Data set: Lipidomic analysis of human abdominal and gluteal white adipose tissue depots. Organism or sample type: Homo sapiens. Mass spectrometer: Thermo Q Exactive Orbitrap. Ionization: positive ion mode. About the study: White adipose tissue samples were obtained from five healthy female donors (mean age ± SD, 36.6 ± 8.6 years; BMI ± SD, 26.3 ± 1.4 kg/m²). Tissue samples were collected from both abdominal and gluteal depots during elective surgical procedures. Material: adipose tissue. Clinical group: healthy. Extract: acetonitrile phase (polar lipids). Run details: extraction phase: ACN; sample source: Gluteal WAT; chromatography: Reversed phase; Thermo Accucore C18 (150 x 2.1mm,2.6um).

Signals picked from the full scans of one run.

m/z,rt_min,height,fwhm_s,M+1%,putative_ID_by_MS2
316.212,0.76,1.6e8,8,-,
300.199,0.76,5.0e7,8,-,
346.223,0.76,1.3e7,10,-,C17H32NO6+
441.333,0.76,1.2e7,8,24,C24H45N2O5+
360.238,0.76,1.1e7,13,-,C18H34NO6+
302.196,0.76,1.1e7,8,-,
601.397,0.76,5.1e6,10,-,
330.228,0.76,1.6e6,10,-,
432.281,0.76,9.8e5,10,-,
388.255,0.76,9.8e5,13,-,
476.308,0.76,7.4e5,8,-,
257.163,0.80,3.8e8,8,15,
272.186,0.80,1.2e7,10,-,C14H26NO4+
261.131,0.80,6.2e6,13,-,
305.158,0.80,4.0e6,10,-,
344.228,0.80,1.2e6,10,-,
430.914,0.80,8.2e5,13,49,
294.229,0.80,7.9e5,8,-,
283.176,0.80,7.7e5,10,-,
491.337,0.84,1.6e8,10,31,
273.137,0.84,5.1e7,10,14,
268.191,0.84,2.5e6,10,18,C15H26NO3+
430.244,0.84,2.3e6,10,17,C21H36NO8+
251.176,0.89,4.8e7,10,16,Lidocaine-N-Oxide; C14H22N2O2 [M+H]+
713.423,0.89,2.4e6,13,52,
393.252,0.89,2.3e6,10,18,
262.219,0.89,1.4e6,11,-,
357.215,0.89,1.3e6,13,43,
273.168,0.89,7.2e5,16,-,
268.225,0.93,1.1e6,8,-,
531.390,0.93,7.6e5,10,-,
368.291,0.93,6.9e5,11,-,
290.250,0.97,4.9e6,11,17,
261.110,0.97,1.1e6,11,-,
306.264,0.97,9.3e5,11,-,C16H36NO4+
262.238,1.02,9.4e7,11,15,
260.259,1.02,1.5e7,8,-,C15H34NO2+
441.789,1.02,7.2e6,24,53,
498.805,1.02,3.1e6,24,59,
419.776,1.02,2.1e6,26,46,
882.569,1.02,1.2e6,19,58,
362.759,1.02,1.0e6,26,40,
294.862,1.02,8.8e5,18,-,
434.781,1.02,7.8e5,19,56,
463.802,1.02,7.7e5,21,53,
393.286,1.06,1.8e7,8,-,C21H37N4O3+
376.260,1.06,7.7e6,8,-,C21H34N3O3+
421.318,1.06,5.7e6,8,-,
384.773,1.06,3.8e6,32,51,
425.776,1.06,1.0e6,18,67,
274.274,1.11,1.9e9,11,17,
318.301,1.11,6.8e7,8,21,
286.144,1.11,2.6e7,11,17,Piperine; C17H19NO3 [M+H]+
475.222,1.11,6.3e6,8,-,
296.256,1.11,2.1e6,8,-,
322.238,1.11,2.0e6,11,-,
256.264,1.11,1.5e6,11,-,
360.328,1.11,1.1e6,13,-,
362.308,1.11,8.2e5,13,-,
439.315,1.11,8.2e5,11,-,
460.270,1.15,5.1e7,11,28,C26H38NO6+
415.212,1.15,4.3e7,11,27,
454.292,1.15,3.1e7,11,-,C23H40N3O6+
432.239,1.15,3.0e7,11,26,
318.281,1.15,1.6e7,13,18,
459.248,1.15,1.0e7,11,17,
482.324,1.15,6.1e6,8,29,
437.194,1.15,4.5e6,11,-,
453.168,1.15,3.0e6,11,23,
486.267,1.15,2.9e6,11,-,
317.285,1.15,2.9e6,13,-,
567.365,1.15,2.8e6,11,-,
446.255,1.15,2.2e6,11,-,C25H36NO6+
850.543,1.15,1.0e6,16,42,
458.235,1.15,1.0e6,13,-,
772.542,1.15,7.5e5,16,64,
259.170,1.15,7.1e5,18,-,
274.327,1.15,6.8e5,10,-,
728.516,1.20,1.2e6,16,27,
316.285,1.20,1.2e6,16,-,
571.523,1.20,6.5e5,8,-,
312.160,1.24,8.4e6,10,19,
640.464,1.24,1.8e6,16,34,
684.491,1.24,1.5e6,18,45,
334.296,1.24,9.8e5,18,-,
290.269,1.28,1.8e8,13,18,C16H36NO3+
425.317,1.28,5.9e7,10,30,C27H41N2O2+
272.259,1.28,1.1e7,13,19,C16H34NO2+
596.438,1.28,1.9e6,16,30,
288.254,1.28,1.7e6,16,17,
316.265,1.28,1.3e6,10,-,
254.248,1.28,1.2e6,13,-,C16H32NO+
307.249,1.28,1.0e6,8,-,C16H35O5+
338.247,1.28,9.2e5,10,-,
269.212,1.28,6.8e5,37,-,
407.349,1.28,6.6e5,10,-,
286.311,1.28,6.4e5,13,-,
552.412,1.33,1.8e6,24,34,
508.386,1.33,1.7e6,16,27,
392.255,1.33,1.4e6,11,-,
288.290,1.37,1.5e6,13,16,C17H38NO2+
464.359,1.37,1.1e6,29,28,
327.079,1.37,7.8e5,8,-,
420.333,1.37,7.4e5,32,23,
304.300,1.41,1.7e6,11,22,C21H38N [M]+
510.319,1.41,9.0e5,8,-,
515.274,1.41,6.4e5,8,-,
294.207,1.50,1.1e7,8,19,C17H28NO3+
322.238,1.50,7.7e6,8,20,
277.180,1.50,1.3e6,8,-,
365.137,1.55,1.2e6,11,-,
388.213,1.55,9.9e5,11,-,
346.332,1.64,6.4e6,14,21,C20H44NO3+
386.162,1.64,1.5e6,11,-,
267.196,1.64,8.2e5,11,-,C16H27O3+
312.265,1.64,7.5e5,11,-,
302.306,1.68,1.1e8,11,19,
358.202,1.68,4.6e6,11,22,C21H28NO4+
313.144,1.68,3.8e6,11,20,
335.126,1.68,3.5e6,11,21,
351.100,1.68,2.2e6,11,-,
346.313,1.68,2.2e6,11,21,
256.300,1.68,7.3e5,8,-,
288.254,1.73,4.5e6,11,16,Lauryl diethanolamide; C16H33NO3 [M+H]+
310.236,1.73,9.5e5,11,-,
258.280,1.82,7.4e6,11,18,
608.392,1.82,8.2e5,11,-,
267.173,1.86,5.2e6,11,-,C12H28O4P+
314.342,1.86,9.2e5,8,21,
328.322,1.86,6.7e5,13,23,
318.301,1.91,1.4e7,11,19,
301.142,1.91,1.2e7,11,17,
279.160,1.91,6.8e6,11,18,C16H23O4+
324.217,1.91,2.8e6,11,19,C18H30NO4+
300.290,1.91,1.6e6,11,19,
317.116,1.91,1.5e6,11,17,
468.391,1.91,7.2e5,14,28,
399.252,1.95,1.6e6,11,-,C18H40O7P+
435.119,2.04,9.4e5,11,-,
273.254,2.13,2.3e6,8,-,C15H33N2O2+
332.332,2.13,7.1e5,11,23,C23H42N [M]+
295.236,2.13,7.0e5,8,-,
288.254,2.18,1.2e6,11,-,C16H34NO3+
678.480,2.22,1.0e6,11,38,
778.450,2.22,6.3e5,16,-,
634.454,2.27,1.7e6,13,35,Nonoxynol-9; C33H60O10 [M+NH4]+
494.326,2.27,7.7e5,13,29,
590.428,2.35,2.2e6,11,34,
544.342,2.35,1.6e6,13,32,LPC 20:4; C28H50NO7P [M+H]+
425.216,2.35,9.4e5,11,-,
403.234,2.35,7.6e5,11,-,
258.243,2.40,5.1e6,11,16,C15H32NO2+
546.402,2.40,2.6e6,11,31,C29H56NO8+
502.375,2.49,2.6e6,13,31,
502.294,2.49,1.5e6,11,26,
520.341,2.53,3.6e6,13,28,LPC 18:2; C26H50NO7P [M+H]+
458.349,2.53,2.7e6,11,29,
326.379,2.53,1.8e6,16,23,C22H48N [M]+
688.522,2.53,7.9e5,13,38,
398.234,2.58,3.7e6,8,27,
644.496,2.58,1.1e6,11,37,
330.337,2.62,1.0e7,11,21,C20H44NO2+
414.322,2.62,1.7e6,13,26,
600.470,2.62,1.4e6,13,33,
478.294,2.62,7.1e5,11,22,
370.296,2.66,1.0e6,11,23,C21H40NO4+
343.204,2.66,8.1e5,8,-,C18H32O4P+
556.443,2.71,1.7e6,11,32,
398.327,2.71,1.1e6,11,21,
356.353,2.80,4.1e6,11,22,
751.416,2.80,3.2e6,8,44,
774.491,2.80,1.4e6,11,45,
342.374,2.80,1.3e6,11,22,
443.422,2.80,1.2e6,13,28,C26H55N2O3+
644.496,2.80,1.2e6,11,37,C32H70NO11+
746.460,2.84,4.2e6,11,46,
468.391,2.84,2.2e6,13,27,
448.416,2.84,1.3e6,11,-,C29H54NO2+
286.311,2.84,9.0e5,11,-,
767.388,2.84,8.2e5,11,49,
600.469,2.89,1.4e6,11,37,Polidocanol; C30H62O10 [M+NH4]+
424.364,2.93,3.3e6,13,24,
556.443,2.93,2.3e6,11,30,
730.465,2.98,1.7e7,11,46,C40H64N3O9+
735.420,2.98,8.7e6,11,45,
751.393,2.98,4.9e6,8,43,
758.496,2.98,4.9e6,11,47,
402.359,2.98,1.5e6,11,24,
746.564,2.98,9.6e5,13,38,
512.417,3.02,2.7e6,11,30,C26H58NO8+
346.332,3.02,9.7e5,11,21,
702.538,3.06,1.4e6,13,39,
468.391,3.11,2.9e6,11,27,
530.349,3.15,2.5e7,11,34,
502.317,3.15,2.0e7,11,33,C29H44NO6+
485.291,3.15,1.2e7,11,31,C29H41O6+
507.273,3.15,3.7e6,8,29,
556.345,3.15,3.1e6,8,36,
523.247,3.15,2.8e6,8,33,
658.512,3.15,1.9e6,16,35,C33H72NO11+
